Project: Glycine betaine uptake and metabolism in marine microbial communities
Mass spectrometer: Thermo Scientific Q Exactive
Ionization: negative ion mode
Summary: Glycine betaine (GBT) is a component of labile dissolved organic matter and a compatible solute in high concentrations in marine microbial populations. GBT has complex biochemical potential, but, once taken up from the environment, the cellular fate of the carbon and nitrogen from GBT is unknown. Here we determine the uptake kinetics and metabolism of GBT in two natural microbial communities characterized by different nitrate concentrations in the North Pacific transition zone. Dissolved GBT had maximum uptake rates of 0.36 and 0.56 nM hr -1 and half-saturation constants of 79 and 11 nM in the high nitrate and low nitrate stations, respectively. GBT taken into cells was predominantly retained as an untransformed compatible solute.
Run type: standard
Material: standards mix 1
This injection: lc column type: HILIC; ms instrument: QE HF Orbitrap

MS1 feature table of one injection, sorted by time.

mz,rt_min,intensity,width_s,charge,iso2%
138.0299,0.08,8.9e5,5,-,-
140.0455,0.08,8.7e5,6,-,-
94.0286,0.08,8.6e5,4,-,-
72.9919,0.08,7.1e5,5,-,-
72.0079,0.08,6.6e5,23,-,-
114.0185,0.08,6.1e5,4,-,-
88.0028,0.08,5.3e5,6,-,-
169.0513,0.08,5.1e5,4,-,-
74.0235,0.08,4.9e5,4,-,-
112.0393,0.08,4.9e5,6,-,-
115.0026,0.08,4.8e5,14,-,-
110.0236,0.08,4.7e5,5,-,-
154.0613,0.08,4.6e5,5,-,-
100.0392,0.08,4.3e5,43,-,-
164.0822,0.08,4.3e5,4,-,-
87.0076,0.08,4.1e5,6,-,-
100.0029,0.08,3.8e5,8,-,-
87.0188,0.08,3.3e5,8,-,-
128.0342,0.08,3.1e5,13,-,-
112.0029,0.08,2.3e5,6,-,-
112.0142,0.08,1.7e5,4,-,-
101.0232,0.08,1.3e5,4,-,-
112.9845,0.12,2.3e5,6,-,-
63.9913,0.12,2.2e5,4,-,-
62.9842,0.12,1.1e5,4,-,-
123.0665,0.13,4.2e5,6,-,-
112.9981,0.15,4.8e5,20,-,-
146.9651,0.15,1.7e5,4,-,-
281.2488,0.15,1.6e5,7,-,-
325.1844,0.15,1.4e5,7,-,-
201.9058,0.15,1.4e5,8,-,-
61.0165,0.17,8.1e5,8,-,-
128.0090,0.17,8.5e4,8,-,-
61.0268,0.18,2.9e5,17,-,-
227.9588,0.20,1.8e5,8,-,-
73.0157,0.20,1.5e5,11,-,-
134.0587,0.20,1.3e5,14,-,-
115.0290,0.20,9.7e4,8,-,-
256.8464,0.22,1.4e5,19,-,-
227.9541,0.26,1.9e5,9,-,-
102.0549,0.26,1.5e5,12,-,-
111.0552,0.28,6.6e5,6,-,-
151.0504,0.28,1.1e5,7,-,-
138.9095,0.29,1.8e5,58,-,-
60.9737,0.29,1.4e5,20,-,-
81.0446,0.31,8.7e5,7,-,-
110.0348,0.31,8.4e5,7,-,-
177.0775,0.31,7.1e5,10,-,-
66.0085,0.31,6.9e5,21,-,-
97.0396,0.31,5.6e5,8,-,-
123.0665,0.31,4.9e5,11,-,-
108.0556,0.31,4.5e5,7,-,-
60.9566,0.31,3.7e5,17,-,-
108.0192,0.31,3.6e5,21,-,-
135.0666,0.31,3.4e5,18,-,-
141.0004,0.31,2.7e5,6,-,-
191.0933,0.31,2.7e5,19,-,-
152.0457,0.31,2.3e5,14,-,-
115.0390,0.31,1.6e5,18,-,-
109.0508,0.31,1.6e5,7,-,-
158.0714,0.31,1.4e5,15,-,-
283.6371,0.31,1.4e5,23,-,-
112.0392,0.31,1.4e5,13,-,-
157.0150,0.33,6.9e5,150,-,-
210.0591,0.33,5.9e5,20,-,-
195.9054,0.33,1.7e5,9,-,-
61.0035,0.34,5.2e5,6,-,-
60.9800,0.34,3.6e5,9,-,-
95.9790,0.34,1.4e5,28,-,-
60.9786,0.36,2.6e5,25,-,-
61.0050,0.36,2.4e5,23,-,-
104.0243,0.36,2.3e5,16,-,-
110.0430,0.36,1.8e5,14,-,-
74.0235,0.36,1.7e5,12,-,-
128.0343,0.36,1.7e5,15,-,-
135.0302,0.36,1.5e5,14,-,-
194.9053,0.38,7.0e5,84,-,-
227.9492,0.39,2.3e5,9,-,-
91.0209,0.41,4.4e5,51,-,-
73.0283,0.41,4.4e5,35,-,-
214.0804,0.41,2.2e5,55,-,-
311.1690,0.41,1.6e5,59,-,-
118.0400,0.42,7.0e5,10,-,-
148.0620,0.42,2.5e5,4,-,-
111.0189,0.42,2.1e5,11,-,-
201.0777,0.42,1.9e5,9,-,-
199.0732,0.42,1.8e5,7,-,-
174.0667,0.42,1.6e5,7,-,-
336.3275,0.44,1.2e5,4,-,-
115.0753,0.46,5.8e5,39,-,-
281.2486,0.46,1.3e5,9,-,-
102.0549,0.47,1.3e5,10,-,-
120.0192,0.47,1.1e5,6,-,-
158.0464,0.49,1.8e5,7,-,-
93.0082,0.49,1.8e5,16,-,-
154.0865,0.49,1.6e5,32,-,-
188.0932,0.49,1.2e5,9,-,-
60.8695,0.53,5.6e5,18,-,-
61.0269,0.58,2.8e5,42,-,-
74.0235,0.60,2.4e5,6,-,-
